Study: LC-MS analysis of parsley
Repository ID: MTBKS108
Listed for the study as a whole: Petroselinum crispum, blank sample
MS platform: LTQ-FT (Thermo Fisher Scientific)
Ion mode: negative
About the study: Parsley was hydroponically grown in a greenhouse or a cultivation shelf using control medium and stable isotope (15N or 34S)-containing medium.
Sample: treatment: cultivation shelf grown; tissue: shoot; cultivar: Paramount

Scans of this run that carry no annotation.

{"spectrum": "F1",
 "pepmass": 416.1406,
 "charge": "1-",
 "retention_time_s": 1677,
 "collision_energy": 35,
 "Mz": [398.0508, 380.2592, 370.0904, 282.2778, 252.1717, 250.0913, 209.0315],
 "rel": [1000, 681, 238, 251, 198, 224, 452]}

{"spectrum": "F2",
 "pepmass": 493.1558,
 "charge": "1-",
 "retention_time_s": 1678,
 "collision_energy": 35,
 "Mz": [475.2189, 473.5393, 457.2839, 447.2110, 427.5141, 412.9933, 397.3018, 367.1885, 361.1270, 271.1702],
 "rel": [1000, 209, 277, 147, 135, 233, 719, 134, 203, 199]}

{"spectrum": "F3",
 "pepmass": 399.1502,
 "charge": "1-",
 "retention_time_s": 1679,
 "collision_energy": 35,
 "Mz": [353.1940],
 "rel": [1000]}

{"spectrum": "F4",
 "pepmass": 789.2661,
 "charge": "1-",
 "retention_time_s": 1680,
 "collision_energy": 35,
 "Mz": [771.0391, 770.1843, 744.6861, 694.2470, 658.4946, 627.2404, 593.6036, 567.3397, 435.1671, 315.2331],
 "rel": [82, 118, 83, 70, 205, 97, 90, 61, 1000, 85]}

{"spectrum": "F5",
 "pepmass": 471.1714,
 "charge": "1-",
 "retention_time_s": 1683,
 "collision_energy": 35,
 "Mz": [353.2041],
 "rel": [1000]}

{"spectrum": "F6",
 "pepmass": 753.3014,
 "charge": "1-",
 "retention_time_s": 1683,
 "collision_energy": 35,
 "Mz": [733.4222, 709.1982, 638.4058, 622.3120, 621.1251, 539.4286, 531.0389, 511.0485, 489.1470, 399.1586],
 "rel": [1000, 148, 139, 125, 174, 87, 116, 76, 72, 99]}

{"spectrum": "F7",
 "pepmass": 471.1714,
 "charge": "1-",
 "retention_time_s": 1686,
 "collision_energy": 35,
 "Mz": [353.2200],
 "rel": [1000]}

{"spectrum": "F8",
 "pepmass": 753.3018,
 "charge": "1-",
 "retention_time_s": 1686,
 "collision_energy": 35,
 "Mz": [735.5432, 733.4221, 663.6500, 621.5923, 569.1347, 467.3558, 400.2032, 399.1537, 398.1871],
 "rel": [45, 1000, 33, 97, 64, 78, 55, 109, 48]}

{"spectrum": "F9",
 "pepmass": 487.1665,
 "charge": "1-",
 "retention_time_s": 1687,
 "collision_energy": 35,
 "Mz": [469.1788, 467.3347, 441.3628, 409.0262, 399.2254, 389.1786, 383.2661, 355.1676, 350.9668, 312.9165],
 "rel": [1000, 125, 528, 212, 176, 178, 163, 216, 108, 119]}

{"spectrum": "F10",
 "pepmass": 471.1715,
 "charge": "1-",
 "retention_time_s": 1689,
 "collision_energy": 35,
 "Mz": [353.1821],
 "rel": [1000]}

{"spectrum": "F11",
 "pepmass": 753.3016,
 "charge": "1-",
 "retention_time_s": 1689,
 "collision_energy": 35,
 "Mz": [735.3103, 733.4547, 663.4092, 633.1166, 621.1786, 568.0103, 531.4194, 399.2188, 320.1840, 300.8145],
 "rel": [156, 1000, 95, 54, 147, 35, 48, 61, 55, 33]}

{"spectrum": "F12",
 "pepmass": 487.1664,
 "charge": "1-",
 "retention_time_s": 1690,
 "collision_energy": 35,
 "Mz": [470.2914, 469.3510, 467.2515, 442.3048, 441.2541, 425.4536, 424.3026, 400.0517, 398.8810, 394.6897],
 "rel": [217, 625, 302, 169, 1000, 161, 108, 195, 155, 140]}

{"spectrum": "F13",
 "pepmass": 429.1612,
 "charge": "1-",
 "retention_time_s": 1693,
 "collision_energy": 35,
 "Mz": [383.2162, 353.2960],
 "rel": [1000, 115]}

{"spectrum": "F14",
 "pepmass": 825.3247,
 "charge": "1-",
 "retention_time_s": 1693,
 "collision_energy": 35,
 "Mz": [816.5590, 781.7156, 709.7631, 696.7233, 693.6223, 691.1382, 630.9300, 540.2569, 471.4245, 377.1773],
 "rel": [603, 617, 802, 1000, 583, 453, 370, 753, 630, 362]}

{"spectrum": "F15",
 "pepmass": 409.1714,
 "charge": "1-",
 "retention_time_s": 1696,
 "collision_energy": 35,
 "Mz": [363.2550],
 "rel": [1000]}

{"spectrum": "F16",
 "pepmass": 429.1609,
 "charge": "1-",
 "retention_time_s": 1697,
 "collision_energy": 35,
 "Mz": [396.9456, 385.0637, 383.2224, 368.9422, 341.2448, 289.0371, 284.2107, 267.2061, 215.1183, 182.1595],
 "rel": [281, 701, 553, 173, 198, 1000, 204, 304, 135, 132]}

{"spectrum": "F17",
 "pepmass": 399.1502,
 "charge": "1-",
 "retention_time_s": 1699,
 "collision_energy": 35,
 "Mz": [353.2139],
 "rel": [1000]}

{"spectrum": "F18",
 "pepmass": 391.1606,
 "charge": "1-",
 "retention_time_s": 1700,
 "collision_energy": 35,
 "Mz": [353.2801, 345.1364, 161.0467],
 "rel": [62, 1000, 36]}

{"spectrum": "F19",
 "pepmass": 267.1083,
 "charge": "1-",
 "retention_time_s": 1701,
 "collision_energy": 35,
 "Mz": [249.1641, 248.1957, 225.1552, 223.0397, 221.0917, 207.0742, 179.0414, 161.0257, 135.0330, 120.9713],
 "rel": [230, 91, 60, 356, 1000, 140, 150, 69, 97, 353]}

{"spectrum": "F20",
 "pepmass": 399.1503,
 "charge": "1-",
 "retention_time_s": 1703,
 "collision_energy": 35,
 "Mz": [353.2081],
 "rel": [1000]}

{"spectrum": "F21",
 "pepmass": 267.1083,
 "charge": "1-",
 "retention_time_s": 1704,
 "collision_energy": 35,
 "Mz": [249.1411, 223.0487, 221.0919, 207.0008, 179.1453, 174.8490, 161.0247, 120.9282],
 "rel": [58, 284, 1000, 266, 50, 83, 81, 157]}

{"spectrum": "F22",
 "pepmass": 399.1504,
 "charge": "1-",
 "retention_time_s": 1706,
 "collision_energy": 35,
 "Mz": [353.1897],
 "rel": [1000]}

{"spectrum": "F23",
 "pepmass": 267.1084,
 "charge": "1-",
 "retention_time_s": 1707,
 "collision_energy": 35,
 "Mz": [249.2937, 222.9967, 221.0895, 207.1607, 205.0089, 179.0110, 174.8033, 161.0494, 148.9577, 121.0577],
 "rel": [120, 487, 1000, 277, 43, 105, 87, 65, 62, 186]}

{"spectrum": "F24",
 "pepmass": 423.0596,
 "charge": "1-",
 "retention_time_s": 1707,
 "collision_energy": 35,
 "Mz": [379.1731, 343.2144, 261.0472, 242.9000, 214.9692, 198.9675, 181.0495],
 "rel": [35, 140, 1000, 193, 335, 944, 62]}

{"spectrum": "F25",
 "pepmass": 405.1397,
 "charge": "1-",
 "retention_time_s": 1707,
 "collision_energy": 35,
 "Mz": [359.2486, 345.0084, 276.2701, 243.2780, 197.1120, 178.9350],
 "rel": [1000, 41, 42, 31, 55, 32]}

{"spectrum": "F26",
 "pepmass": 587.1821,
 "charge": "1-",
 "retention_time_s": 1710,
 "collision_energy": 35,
 "Mz": [543.2493, 541.5125, 501.3702, 495.3393, 483.1939, 301.0748, 292.2872, 249.0032],
 "rel": [1000, 115, 127, 35, 71, 37, 37, 62]}

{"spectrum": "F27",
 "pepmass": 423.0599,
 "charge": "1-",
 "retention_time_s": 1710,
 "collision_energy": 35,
 "Mz": [343.1821, 261.0954, 242.9676, 214.9893, 198.9728, 181.0376],
 "rel": [115, 998, 130, 296, 1000, 43]}

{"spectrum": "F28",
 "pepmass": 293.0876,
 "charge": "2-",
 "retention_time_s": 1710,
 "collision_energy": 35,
 "Mz": [275.1296, 265.2827, 246.9327, 233.1668, 203.1207, 197.1968, 173.0652, 138.0838, 136.8609, 100.8754],
 "rel": [1000, 232, 114, 141, 146, 119, 190, 557, 210, 138]}

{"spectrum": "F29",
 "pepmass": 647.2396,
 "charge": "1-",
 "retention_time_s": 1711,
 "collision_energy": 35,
 "Mz": [629.5294, 628.5530, 615.9718, 601.2607, 585.3265, 561.2520, 442.9111, 353.2527, 293.2847, 248.9830],
 "rel": [261, 143, 116, 134, 107, 183, 97, 1000, 106, 427]}

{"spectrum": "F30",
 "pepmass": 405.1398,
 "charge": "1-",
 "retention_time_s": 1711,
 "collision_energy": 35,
 "Mz": [387.2799, 359.2426, 345.1484, 276.2310, 243.1344, 241.1991, 197.1203, 183.0754, 160.9676, 142.9945],
 "rel": [85, 1000, 128, 57, 116, 116, 36, 44, 68, 43]}

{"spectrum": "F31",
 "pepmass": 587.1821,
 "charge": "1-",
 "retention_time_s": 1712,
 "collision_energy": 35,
 "Mz": [569.3954, 543.2239, 527.2463, 501.0367, 483.2875, 423.4154, 292.8766, 248.9883],
 "rel": [86, 1000, 49, 47, 80, 30, 48, 57]}

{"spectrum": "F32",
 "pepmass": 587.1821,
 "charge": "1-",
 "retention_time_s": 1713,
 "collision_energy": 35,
 "Mz": [570.4020, 569.2160, 544.2502, 543.4564, 502.1356, 490.5093, 484.1957, 412.3778, 364.1833, 249.2686],
 "rel": [186, 62, 1000, 422, 61, 64, 113, 106, 71, 87]}

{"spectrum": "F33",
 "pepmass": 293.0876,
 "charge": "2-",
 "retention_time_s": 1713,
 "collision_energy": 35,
 "Mz": [275.1066, 233.0205, 202.8861, 184.1534, 177.0465, 164.0556, 160.9825, 145.1265, 138.1340, 100.8811],
 "rel": [1000, 686, 357, 358, 206, 696, 311, 435, 318, 236]}

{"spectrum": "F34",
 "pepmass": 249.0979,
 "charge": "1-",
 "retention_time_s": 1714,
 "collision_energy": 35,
 "Mz": [230.9330, 229.9353, 221.0772, 207.2232, 203.1341],
 "rel": [1000, 179, 591, 500, 344]}

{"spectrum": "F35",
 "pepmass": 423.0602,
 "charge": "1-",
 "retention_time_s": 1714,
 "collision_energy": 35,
 "Mz": [343.2626, 260.9936, 242.9294, 215.0450, 198.9709, 181.0986],
 "rel": [127, 1000, 125, 352, 920, 46]}

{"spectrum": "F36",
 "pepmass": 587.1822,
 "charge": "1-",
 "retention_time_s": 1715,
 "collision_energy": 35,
 "Mz": [543.2303, 483.3558, 248.9756, 207.1378],
 "rel": [1000, 85, 645, 63]}

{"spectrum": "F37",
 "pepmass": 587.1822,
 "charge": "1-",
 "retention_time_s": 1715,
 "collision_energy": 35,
 "Mz": [569.4541, 544.0500, 543.2088, 483.2815, 292.7069, 279.0509, 248.9769],
 "rel": [37, 94, 1000, 79, 366, 39, 266]}

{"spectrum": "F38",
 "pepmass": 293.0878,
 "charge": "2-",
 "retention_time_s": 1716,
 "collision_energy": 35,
 "Mz": [264.1721, 251.4848, 248.9178, 247.0488, 203.2438, 184.8374, 164.0569, 137.9094, 131.1326, 112.7780],
 "rel": [360, 448, 1000, 268, 181, 375, 790, 221, 429, 256]}

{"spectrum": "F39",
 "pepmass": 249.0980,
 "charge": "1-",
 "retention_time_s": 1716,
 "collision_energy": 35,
 "Mz": [231.2222, 219.2313, 207.1853, 202.8836, 190.9725, 189.1748, 177.8901, 165.1737, 160.9409, 137.9080],
 "rel": [216, 499, 654, 808, 550, 632, 533, 242, 829, 1000]}

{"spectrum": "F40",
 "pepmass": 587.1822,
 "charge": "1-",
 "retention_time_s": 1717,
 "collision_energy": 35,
 "Mz": [571.4234, 570.2688, 545.2840, 544.1475, 543.4879, 484.3220, 292.2565, 250.9219, 250.0271, 248.8925],
 "rel": [300, 272, 1000, 481, 128, 131, 149, 129, 288, 328]}

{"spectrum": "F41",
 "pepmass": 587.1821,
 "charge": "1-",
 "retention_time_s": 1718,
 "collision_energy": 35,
 "Mz": [570.2498, 569.3689, 544.2027, 543.2509, 483.2667, 411.2505, 292.7990, 292.0462, 249.0776, 207.1440],
 "rel": [60, 103, 253, 975, 85, 50, 1000, 207, 737, 146]}

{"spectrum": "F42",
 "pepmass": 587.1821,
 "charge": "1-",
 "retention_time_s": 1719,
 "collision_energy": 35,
 "Mz": [570.5413, 545.3455, 544.6275, 467.3052, 295.2306, 292.7584, 250.8928, 249.9787, 249.0248, 206.9444],
 "rel": [163, 1000, 515, 109, 135, 457, 502, 221, 518, 182]}

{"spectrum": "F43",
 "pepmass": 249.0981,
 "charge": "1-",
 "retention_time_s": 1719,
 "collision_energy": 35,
 "Mz": [231.2570, 204.8359, 188.9986, 157.0268],
 "rel": [1000, 175, 640, 394]}

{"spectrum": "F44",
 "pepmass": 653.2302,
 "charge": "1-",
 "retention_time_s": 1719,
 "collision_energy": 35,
 "Mz": [635.3796, 609.3154, 590.9943, 573.2933, 567.4252, 507.1104, 503.2823, 359.1500, 257.2413, 248.0643],
 "rel": [1000, 129, 471, 229, 386, 139, 293, 585, 229, 182]}

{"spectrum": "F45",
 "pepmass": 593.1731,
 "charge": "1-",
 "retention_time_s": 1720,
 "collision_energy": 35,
 "Mz": [575.0419, 549.2977, 507.3728, 477.3618, 476.4931, 431.2297, 413.1917, 299.1796, 255.0397, 248.8109],
 "rel": [366, 401, 281, 211, 308, 467, 894, 712, 256, 1000]}

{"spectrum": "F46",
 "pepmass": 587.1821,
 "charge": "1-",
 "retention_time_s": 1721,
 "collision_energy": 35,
 "Mz": [571.2896, 557.2397, 545.2607, 408.9321, 340.3461, 294.8473, 293.8548, 292.8766, 251.2574, 248.9423],
 "rel": [776, 244, 939, 208, 295, 328, 836, 513, 348, 1000]}

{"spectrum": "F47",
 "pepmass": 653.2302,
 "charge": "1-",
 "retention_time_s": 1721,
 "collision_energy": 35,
 "Mz": [635.5966, 617.2609, 579.5725, 547.0999, 521.4385, 518.1255, 517.2540, 401.1644, 359.3366, 238.9595],
 "rel": [355, 542, 1000, 792, 696, 549, 604, 419, 609, 329]}

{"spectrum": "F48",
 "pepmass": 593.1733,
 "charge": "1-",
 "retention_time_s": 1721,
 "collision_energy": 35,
 "Mz": [557.2570, 548.6534, 503.6551, 431.2815, 429.1466, 413.2891, 388.2487, 299.2859, 292.8385, 292.1222],
 "rel": [358, 277, 195, 200, 248, 1000, 417, 570, 417, 354]}

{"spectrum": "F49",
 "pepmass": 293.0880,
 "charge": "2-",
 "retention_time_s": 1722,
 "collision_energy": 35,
 "Mz": [251.0509, 249.1294, 235.0549, 233.2840, 215.4492, 147.0769, 133.0278, 119.0559, 101.1461, 88.9413],
 "rel": [306, 1000, 140, 106, 97, 141, 74, 61, 57, 150]}

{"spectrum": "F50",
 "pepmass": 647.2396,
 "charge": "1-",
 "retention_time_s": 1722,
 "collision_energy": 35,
 "Mz": [617.6269, 605.0714, 603.3376, 589.4899, 585.4379, 560.9944, 557.3101, 532.6678, 353.1567, 293.2288],
 "rel": [315, 623, 368, 386, 327, 306, 284, 235, 1000, 220]}

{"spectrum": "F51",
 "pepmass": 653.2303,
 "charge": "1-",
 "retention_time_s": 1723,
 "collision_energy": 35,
 "Mz": [635.3221, 619.3313, 591.2231, 585.5776, 567.4561, 371.4310, 255.2159],
 "rel": [1000, 104, 217, 167, 674, 383, 319]}

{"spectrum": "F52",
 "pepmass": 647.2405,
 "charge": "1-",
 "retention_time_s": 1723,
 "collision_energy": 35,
 "Mz": [630.4962, 629.4080, 585.4250, 583.5572, 526.2448, 517.1161, 353.1283, 293.0865, 271.2749, 249.0371],
 "rel": [329, 424, 184, 154, 186, 362, 1000, 325, 277, 458]}

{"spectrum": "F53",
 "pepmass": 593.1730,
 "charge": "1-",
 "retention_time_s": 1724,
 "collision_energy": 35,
 "Mz": [575.7918, 575.1807, 558.4091, 549.0469, 547.2847, 431.3005, 413.0267, 299.0524, 249.0658, 200.0707],
 "rel": [141, 217, 203, 1000, 134, 355, 189, 693, 484, 160]}

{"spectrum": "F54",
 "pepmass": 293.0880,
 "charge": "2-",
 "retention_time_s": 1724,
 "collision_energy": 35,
 "Mz": [277.0616, 276.2453, 251.1191, 249.0606, 214.9581, 176.7492, 160.9685, 130.1837, 121.1990, 89.0651],
 "rel": [266, 173, 928, 1000, 182, 145, 137, 118, 154, 182]}

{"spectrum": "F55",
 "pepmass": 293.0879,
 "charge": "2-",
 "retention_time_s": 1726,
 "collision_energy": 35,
 "Mz": [277.2635, 265.1170, 263.3293, 251.1262, 249.0077, 225.0281, 172.8478, 160.8826, 148.6804, 97.1120],
 "rel": [92, 72, 67, 539, 1000, 83, 80, 110, 77, 74]}

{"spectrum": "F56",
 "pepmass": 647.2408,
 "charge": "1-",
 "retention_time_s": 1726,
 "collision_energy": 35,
 "Mz": [630.2422, 604.3749, 556.3736, 527.1856, 509.3328, 483.3039, 317.0705, 308.1841],
 "rel": [259, 1000, 216, 237, 177, 335, 794, 221]}

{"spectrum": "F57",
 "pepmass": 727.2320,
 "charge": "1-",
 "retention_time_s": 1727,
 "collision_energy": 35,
 "Mz": [709.1778, 667.2057, 623.2941, 433.2127],
 "rel": [243, 89, 37, 1000]}

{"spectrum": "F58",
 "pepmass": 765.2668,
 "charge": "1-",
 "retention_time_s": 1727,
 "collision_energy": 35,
 "Mz": [747.2406, 720.1023, 634.0561, 605.1969, 573.2235, 513.0629, 471.2155, 458.2938, 426.4048, 404.2423],
 "rel": [304, 66, 86, 61, 46, 53, 1000, 61, 60, 100]}

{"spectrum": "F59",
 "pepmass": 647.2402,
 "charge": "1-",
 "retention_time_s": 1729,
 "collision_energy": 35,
 "Mz": [630.4706, 562.3405, 533.0176, 528.7715, 519.4094, 484.2159, 468.1128, 353.9791, 292.8318, 249.0481],
 "rel": [718, 1000, 347, 564, 652, 257, 374, 931, 247, 474]}

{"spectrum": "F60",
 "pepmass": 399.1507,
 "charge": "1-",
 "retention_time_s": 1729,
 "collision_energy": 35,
 "Mz": [353.2048],
 "rel": [1000]}

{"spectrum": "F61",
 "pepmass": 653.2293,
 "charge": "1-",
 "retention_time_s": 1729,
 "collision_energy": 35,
 "Mz": [637.2394, 612.3228, 569.3192, 505.1210, 504.1844, 486.2401, 472.4750, 430.0804, 376.1600, 361.1968],
 "rel": [89, 564, 118, 83, 738, 283, 121, 99, 1000, 205]}

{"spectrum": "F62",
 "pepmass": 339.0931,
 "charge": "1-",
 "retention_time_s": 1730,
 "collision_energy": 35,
 "Mz": [320.7321, 293.0754, 251.7744, 207.0984, 160.9990],
 "rel": [107, 80, 31, 1000, 118]}

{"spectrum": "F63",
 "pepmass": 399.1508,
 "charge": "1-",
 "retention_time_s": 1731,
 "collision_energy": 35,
 "Mz": [353.2841],
 "rel": [1000]}

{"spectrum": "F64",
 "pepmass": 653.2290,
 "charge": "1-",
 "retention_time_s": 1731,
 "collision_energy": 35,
 "Mz": [612.4564, 504.3276, 486.2509, 474.3588, 429.8613, 376.1362, 361.0901, 358.1645, 298.8064, 248.7558],
 "rel": [222, 750, 590, 124, 79, 1000, 379, 115, 79, 129]}

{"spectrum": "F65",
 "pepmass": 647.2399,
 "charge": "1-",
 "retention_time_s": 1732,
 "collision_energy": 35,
 "Mz": [613.2968, 586.3097, 562.1539, 527.1620, 486.1015, 483.3466, 387.1643, 353.3699, 248.9921, 207.0302],
 "rel": [378, 207, 1000, 588, 201, 353, 141, 146, 190, 158]}

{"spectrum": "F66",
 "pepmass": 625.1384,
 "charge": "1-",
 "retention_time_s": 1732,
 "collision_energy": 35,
 "Mz": [607.3177, 605.4363, 581.1451, 539.3132, 538.3397, 418.3091, 376.4540, 336.0457, 331.1877, 287.1918],
 "rel": [146, 136, 1000, 297, 297, 140, 156, 129, 385, 198]}

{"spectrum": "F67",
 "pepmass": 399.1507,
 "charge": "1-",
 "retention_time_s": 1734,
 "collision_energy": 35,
 "Mz": [353.2902],
 "rel": [1000]}

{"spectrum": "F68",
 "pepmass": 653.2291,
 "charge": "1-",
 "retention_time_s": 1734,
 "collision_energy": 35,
 "Mz": [612.1850, 603.3351, 504.2994, 490.1284, 486.2532, 376.1939, 361.1353, 358.1844, 355.3273, 343.1445],
 "rel": [627, 150, 1000, 174, 202, 821, 673, 219, 155, 222]}

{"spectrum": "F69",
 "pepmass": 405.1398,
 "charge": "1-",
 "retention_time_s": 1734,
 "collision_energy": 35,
 "Mz": [359.1408, 345.1445, 178.9135],
 "rel": [1000, 32, 37]}

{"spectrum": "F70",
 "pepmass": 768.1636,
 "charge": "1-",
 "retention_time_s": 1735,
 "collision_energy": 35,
 "Mz": [750.2334, 734.2485, 732.3415, 716.3484, 702.3414, 690.3870, 684.3378, 672.3000, 639.2968, 605.1889],
 "rel": [1000, 586, 67, 354, 104, 90, 73, 65, 252, 176]}

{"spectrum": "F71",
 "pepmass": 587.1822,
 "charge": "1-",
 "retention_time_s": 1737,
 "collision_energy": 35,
 "Mz": [569.5095, 543.1842, 539.3737, 527.0408, 487.3348, 451.0002, 381.3751, 351.2834, 292.7876, 275.1710],
 "rel": [424, 643, 313, 384, 397, 343, 205, 447, 1000, 409]}

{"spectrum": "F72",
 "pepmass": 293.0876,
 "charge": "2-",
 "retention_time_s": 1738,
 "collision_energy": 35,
 "Mz": [275.0603, 249.0855, 233.1321, 231.1177, 184.1040, 174.9350, 162.0896, 155.9409, 137.9969, 130.9071],
 "rel": [1000, 364, 221, 146, 250, 168, 202, 149, 482, 174]}

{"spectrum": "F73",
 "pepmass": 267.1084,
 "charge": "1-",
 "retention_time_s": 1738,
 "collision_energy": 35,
 "Mz": [249.2292, 237.1916, 230.0736, 223.1727, 221.0438, 219.1097, 209.0474, 207.0582, 195.0311, 136.0003],
 "rel": [104, 130, 77, 364, 1000, 323, 107, 403, 160, 78]}

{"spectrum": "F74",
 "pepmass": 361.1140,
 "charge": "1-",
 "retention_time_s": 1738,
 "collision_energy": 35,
 "Mz": [343.1293, 317.1856, 316.1005, 315.0948, 281.1334, 273.2092, 253.1989, 206.8305, 161.0071, 153.0754],
 "rel": [434, 129, 226, 1000, 105, 212, 165, 116, 325, 491]}

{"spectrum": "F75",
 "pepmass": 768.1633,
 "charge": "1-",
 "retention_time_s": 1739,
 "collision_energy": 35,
 "Mz": [750.1966, 734.3370, 732.1797, 716.2385, 702.3692, 690.3875, 684.3484, 639.3177, 605.2308, 518.2068],
 "rel": [1000, 532, 65, 369, 119, 69, 74, 311, 161, 69]}

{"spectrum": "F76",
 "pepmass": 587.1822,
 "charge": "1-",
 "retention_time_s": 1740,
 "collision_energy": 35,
 "Mz": [570.6019, 569.3517, 543.3957, 541.0484, 498.4832, 489.4849, 398.8278, 350.9916, 333.1577, 248.8761],
 "rel": [333, 1000, 257, 246, 251, 174, 272, 560, 208, 372]}

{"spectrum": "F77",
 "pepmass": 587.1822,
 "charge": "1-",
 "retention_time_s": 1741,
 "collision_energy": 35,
 "Mz": [570.4509, 569.5293, 552.3484, 544.2215, 541.9943, 476.2321, 454.1642, 450.9964, 450.1068, 351.1378],
 "rel": [469, 392, 240, 286, 952, 841, 538, 248, 323, 1000]}

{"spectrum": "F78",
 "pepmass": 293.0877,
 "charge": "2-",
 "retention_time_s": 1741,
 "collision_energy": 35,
 "Mz": [276.2580, 275.1275, 274.1801, 249.0355, 232.8504, 218.6984, 193.0503, 184.0603, 138.0171, 96.8950],
 "rel": [232, 581, 159, 1000, 316, 210, 149, 278, 681, 124]}

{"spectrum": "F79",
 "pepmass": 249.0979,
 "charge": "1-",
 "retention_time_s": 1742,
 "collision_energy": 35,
 "Mz": [221.1131, 205.1613, 202.9851, 198.8486, 193.1382, 171.8399, 160.8261],
 "rel": [571, 365, 273, 152, 194, 641, 1000]}

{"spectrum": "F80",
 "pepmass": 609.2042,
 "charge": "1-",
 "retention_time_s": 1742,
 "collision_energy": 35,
 "Mz": [591.2458, 565.0505, 562.9382, 546.7032, 537.4183, 521.3710, 403.2469, 399.1748, 314.8177, 313.1142],
 "rel": [1000, 548, 296, 179, 255, 268, 280, 249, 214, 335]}

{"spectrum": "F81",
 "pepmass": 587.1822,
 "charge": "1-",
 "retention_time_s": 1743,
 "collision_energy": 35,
 "Mz": [569.4492, 543.1647, 483.5164, 350.8159, 292.7262, 249.0102, 207.1102],
 "rel": [38, 31, 86, 64, 656, 1000, 69]}

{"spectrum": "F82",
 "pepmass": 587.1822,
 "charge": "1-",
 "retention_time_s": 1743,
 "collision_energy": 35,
 "Mz": [570.3013, 539.0634, 449.1371, 440.2779, 427.2113, 351.1076, 292.8250, 250.0285, 249.0071, 207.1095],
 "rel": [179, 100, 98, 162, 138, 1000, 472, 897, 994, 173]}

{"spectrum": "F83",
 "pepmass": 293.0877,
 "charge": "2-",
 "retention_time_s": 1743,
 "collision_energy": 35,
 "Mz": [275.2124, 248.9827, 248.3179, 233.0661, 231.1551, 225.1168, 203.3023, 184.0839, 181.9804, 138.1318],
 "rel": [521, 373, 337, 708, 1000, 300, 379, 285, 395, 721]}

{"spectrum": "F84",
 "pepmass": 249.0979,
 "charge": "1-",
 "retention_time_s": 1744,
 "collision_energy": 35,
 "Mz": [235.1459, 234.0224, 161.2290],
 "rel": [1000, 369, 888]}

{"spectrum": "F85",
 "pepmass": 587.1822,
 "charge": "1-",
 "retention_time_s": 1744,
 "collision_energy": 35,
 "Mz": [571.1887, 569.4637, 553.3862, 545.0463, 294.9315, 293.8243, 292.9208, 291.6822, 280.2368, 248.8116],
 "rel": [1000, 77, 101, 98, 275, 125, 239, 79, 80, 314]}

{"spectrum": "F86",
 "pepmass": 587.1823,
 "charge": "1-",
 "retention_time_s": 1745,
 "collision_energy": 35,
 "Mz": [570.3525, 498.1003, 364.4296, 351.1874, 337.3596, 293.7137, 250.1220, 248.9622, 208.1397, 207.0402],
 "rel": [127, 52, 52, 102, 83, 726, 799, 1000, 79, 191]}

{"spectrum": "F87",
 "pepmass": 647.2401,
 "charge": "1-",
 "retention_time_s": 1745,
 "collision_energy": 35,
 "Mz": [628.5220, 611.2139, 559.6012, 515.3072, 378.0793, 353.2147, 340.3165, 335.2307, 293.2393, 248.9228],
 "rel": [157, 168, 115, 126, 123, 1000, 123, 152, 195, 308]}

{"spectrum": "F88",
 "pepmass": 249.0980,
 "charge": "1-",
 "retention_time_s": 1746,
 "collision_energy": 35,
 "Mz": [221.1230, 215.1649, 190.0609, 162.8996, 161.2012],
 "rel": [173, 255, 897, 127, 1000]}

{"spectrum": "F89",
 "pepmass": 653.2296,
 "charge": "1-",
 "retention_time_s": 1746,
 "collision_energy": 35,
 "Mz": [635.7176, 623.3359, 617.3544, 609.0897, 592.5715, 567.1358, 565.1608, 537.4112, 353.3853, 295.9953],
 "rel": [67, 70, 67, 146, 106, 1000, 79, 87, 163, 84]}

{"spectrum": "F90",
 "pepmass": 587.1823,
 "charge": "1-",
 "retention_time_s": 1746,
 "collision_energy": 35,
 "Mz": [571.2797, 570.3660, 566.8437, 553.4370, 351.3499, 295.1828, 292.6832, 251.0106, 249.9132, 248.8684],
 "rel": [1000, 365, 249, 182, 209, 274, 193, 283, 322, 544]}

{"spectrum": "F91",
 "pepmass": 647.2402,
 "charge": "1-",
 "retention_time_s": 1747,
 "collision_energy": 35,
 "Mz": [627.3411, 603.5782, 541.9203, 443.9349, 353.1190, 335.1837, 293.0400, 248.9743, 200.9627, 182.1638],
 "rel": [131, 108, 56, 68, 1000, 62, 472, 499, 110, 71]}

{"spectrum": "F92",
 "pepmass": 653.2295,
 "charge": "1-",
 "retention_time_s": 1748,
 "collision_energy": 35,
 "Mz": [635.4360, 567.3661, 538.4325, 537.5919, 519.0924, 493.3760, 480.3515, 353.1714, 254.8905, 196.1982],
 "rel": [679, 1000, 606, 546, 341, 114, 142, 524, 87, 357]}

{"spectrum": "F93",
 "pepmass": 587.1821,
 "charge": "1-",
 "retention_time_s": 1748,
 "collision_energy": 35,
 "Mz": [571.2754, 553.4728, 543.3422, 491.3374, 421.3079, 339.2791, 295.0303, 249.9947, 249.1451, 193.0545],
 "rel": [1000, 294, 240, 452, 177, 214, 188, 498, 322, 341]}

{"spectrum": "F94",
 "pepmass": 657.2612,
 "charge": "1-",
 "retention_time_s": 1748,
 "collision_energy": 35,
 "Mz": [639.1234, 613.3104, 539.0983, 503.9840, 449.4074, 434.9893, 380.0939, 377.3528, 363.1115, 248.8757],
 "rel": [263, 376, 62, 102, 98, 92, 82, 59, 1000, 512]}

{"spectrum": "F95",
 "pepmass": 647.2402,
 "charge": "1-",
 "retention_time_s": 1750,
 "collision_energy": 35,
 "Mz": [629.4180, 628.1638, 603.3824, 517.3248, 353.2047, 293.1705, 248.9284, 231.0542, 197.9313],
 "rel": [83, 40, 40, 78, 1000, 229, 482, 78, 40]}

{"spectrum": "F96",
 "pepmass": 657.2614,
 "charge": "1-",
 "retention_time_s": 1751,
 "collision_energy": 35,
 "Mz": [639.1127, 612.7842, 525.2719, 477.3097, 448.8036, 405.4042, 363.1675, 292.9749, 286.2233, 249.2460],
 "rel": [153, 83, 61, 66, 99, 130, 1000, 105, 106, 57]}

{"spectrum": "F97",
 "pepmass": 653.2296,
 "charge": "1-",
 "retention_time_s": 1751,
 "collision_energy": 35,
 "Mz": [635.2675, 569.4935, 566.8398, 537.4638, 536.3365, 506.4158, 492.3416, 483.3317, 246.9254],
 "rel": [1000, 37, 574, 34, 87, 66, 178, 102, 88]}

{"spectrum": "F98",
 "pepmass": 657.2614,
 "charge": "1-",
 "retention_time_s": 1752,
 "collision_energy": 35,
 "Mz": [614.3935, 612.4199, 604.6111, 596.4227, 560.1656, 466.5135, 430.2810, 409.3950, 364.2232, 363.1712],
 "rel": [374, 434, 562, 478, 549, 1000, 400, 350, 771, 828]}

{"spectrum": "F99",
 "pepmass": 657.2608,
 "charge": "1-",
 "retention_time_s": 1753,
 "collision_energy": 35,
 "Mz": [612.7524, 363.1805, 292.8976, 249.1556],
 "rel": [174, 1000, 180, 222]}

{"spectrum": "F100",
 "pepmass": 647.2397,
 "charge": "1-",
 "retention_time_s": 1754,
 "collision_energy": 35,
 "Mz": [603.9564, 567.5659, 562.2912, 560.3170, 528.2983, 519.2554, 375.1405, 317.1389, 293.9075, 261.2216],
 "rel": [1000, 358, 384, 216, 438, 417, 669, 233, 344, 351]}

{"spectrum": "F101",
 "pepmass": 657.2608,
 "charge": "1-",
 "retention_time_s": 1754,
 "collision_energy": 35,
 "Mz": [640.2995, 613.9984, 572.3032, 384.9077, 364.2222, 363.1615, 361.1241, 359.2367, 271.9391, 249.0642],
 "rel": [266, 372, 109, 112, 648, 1000, 141, 144, 106, 146]}

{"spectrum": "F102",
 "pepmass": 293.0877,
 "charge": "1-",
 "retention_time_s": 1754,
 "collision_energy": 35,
 "Mz": [277.1306, 267.1154, 251.0365, 249.1521, 235.1287, 223.1409, 207.0177, 151.0560, 142.8647, 112.9954],
 "rel": [177, 139, 1000, 499, 109, 198, 335, 121, 240, 275]}

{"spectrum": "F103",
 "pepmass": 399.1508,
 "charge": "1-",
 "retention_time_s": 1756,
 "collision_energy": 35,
 "Mz": [353.2179],
 "rel": [1000]}

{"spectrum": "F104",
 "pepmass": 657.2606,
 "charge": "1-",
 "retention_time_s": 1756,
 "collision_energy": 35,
 "Mz": [640.4236, 622.4106, 613.5763, 572.4766, 526.5223, 364.1967, 363.1839, 305.9478, 293.9735, 249.0244],
 "rel": [304, 273, 148, 183, 177, 1000, 228, 159, 168, 156]}

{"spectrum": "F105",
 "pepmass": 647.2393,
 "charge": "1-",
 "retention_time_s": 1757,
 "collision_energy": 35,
 "Mz": [630.2731, 603.7307, 549.3814, 546.3475, 390.1445, 354.1959, 353.2869, 347.9619, 306.2045, 249.0751],
 "rel": [1000, 304, 351, 308, 318, 365, 796, 459, 541, 315]}

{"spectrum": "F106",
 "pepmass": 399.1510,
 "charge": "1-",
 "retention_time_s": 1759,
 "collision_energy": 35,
 "Mz": [353.2198],
 "rel": [1000]}

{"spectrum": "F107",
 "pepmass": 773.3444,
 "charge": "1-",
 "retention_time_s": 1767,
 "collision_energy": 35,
 "Mz": [755.4221, 693.3417, 687.4810, 640.9539, 593.4059, 565.3992, 457.3488, 409.2304, 408.1426, 382.1385],
 "rel": [448, 491, 689, 672, 695, 721, 772, 1000, 526, 432]}

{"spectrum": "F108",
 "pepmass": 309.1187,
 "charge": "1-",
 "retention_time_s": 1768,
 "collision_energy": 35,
 "Mz": [263.2465, 178.9514, 160.9227, 147.1086, 143.0408, 130.9108, 129.0269, 118.8955, 112.9388, 100.9753],
 "rel": [167, 181, 170, 1000, 335, 137, 75, 557, 514, 393]}

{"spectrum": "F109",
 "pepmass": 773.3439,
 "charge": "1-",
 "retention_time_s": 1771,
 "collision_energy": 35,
 "Mz": [755.3292, 753.3835, 548.9979, 493.4438, 448.1482, 445.4755, 431.1006, 409.3170, 309.2362, 305.8241],
 "rel": [1000, 233, 270, 335, 155, 175, 229, 336, 469, 238]}

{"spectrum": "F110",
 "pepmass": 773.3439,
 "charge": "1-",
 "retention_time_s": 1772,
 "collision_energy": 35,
 "Mz": [756.2102, 730.8366, 728.2887, 712.5884, 632.5571, 486.2857, 480.4753, 308.9575, 295.1364, 288.2556],
 "rel": [824, 308, 974, 333, 262, 227, 633, 1000, 323, 490]}

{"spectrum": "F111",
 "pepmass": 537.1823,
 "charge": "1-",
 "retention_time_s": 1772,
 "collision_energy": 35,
 "Mz": [519.2650, 503.2196, 485.1102, 471.2737, 462.0222, 453.3079, 407.3065, 384.2139, 373.1841, 341.2065],
 "rel": [957, 1000, 410, 968, 286, 332, 441, 147, 247, 318]}

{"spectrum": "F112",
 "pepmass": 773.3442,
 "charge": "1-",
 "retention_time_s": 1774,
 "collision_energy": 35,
 "Mz": [755.4791, 705.9233, 657.4332, 647.1194, 631.2368, 571.4387, 496.1931, 409.0443, 351.3788, 309.1648],
 "rel": [419, 90, 245, 96, 123, 89, 111, 99, 159, 1000]}

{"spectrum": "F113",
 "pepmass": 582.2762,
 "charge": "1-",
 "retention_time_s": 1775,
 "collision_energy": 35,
 "Mz": [564.2767, 540.2341, 536.0508, 529.7607, 406.0285, 378.2645, 363.1537, 332.0128, 272.1074, 218.1849],
 "rel": [41, 85, 59, 72, 69, 34, 108, 46, 54, 1000]}

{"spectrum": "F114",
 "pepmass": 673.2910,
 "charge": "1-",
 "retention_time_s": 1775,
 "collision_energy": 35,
 "Mz": [656.3571, 585.2869, 544.1081, 494.4257, 492.6634, 456.2458, 416.9684, 364.3182, 309.1866, 242.1061],
 "rel": [667, 443, 131, 126, 193, 181, 331, 131, 1000, 192]}

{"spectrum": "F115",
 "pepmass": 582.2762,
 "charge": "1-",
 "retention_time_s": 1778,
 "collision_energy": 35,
 "Mz": [562.1996, 537.5364, 406.1795, 363.1727, 355.2587, 271.9966, 271.1404, 270.2494, 225.0585, 218.1240],
 "rel": [49, 49, 152, 167, 58, 93, 51, 81, 62, 1000]}

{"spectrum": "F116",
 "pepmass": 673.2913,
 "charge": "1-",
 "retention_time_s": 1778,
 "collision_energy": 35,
 "Mz": [656.4063, 648.3448, 630.3337, 495.4099, 455.0585, 411.2219, 392.2701, 341.2180, 310.2415, 309.2288],
 "rel": [887, 422, 293, 456, 415, 420, 306, 366, 762, 1000]}

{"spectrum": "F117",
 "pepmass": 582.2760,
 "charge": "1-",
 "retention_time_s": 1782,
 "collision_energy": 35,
 "Mz": [538.1406, 536.2946, 519.5446, 506.3055, 490.2548, 483.7523, 446.0178, 374.3375, 363.2104, 218.1945],
 "rel": [55, 203, 80, 59, 62, 81, 144, 75, 347, 1000]}

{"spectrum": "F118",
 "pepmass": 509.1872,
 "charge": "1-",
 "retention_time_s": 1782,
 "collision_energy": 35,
 "Mz": [463.1763, 462.4130, 311.0792, 293.1456, 250.8825, 220.9397, 191.1522, 148.9365],
 "rel": [207, 90, 1000, 104, 34, 60, 43, 39]}
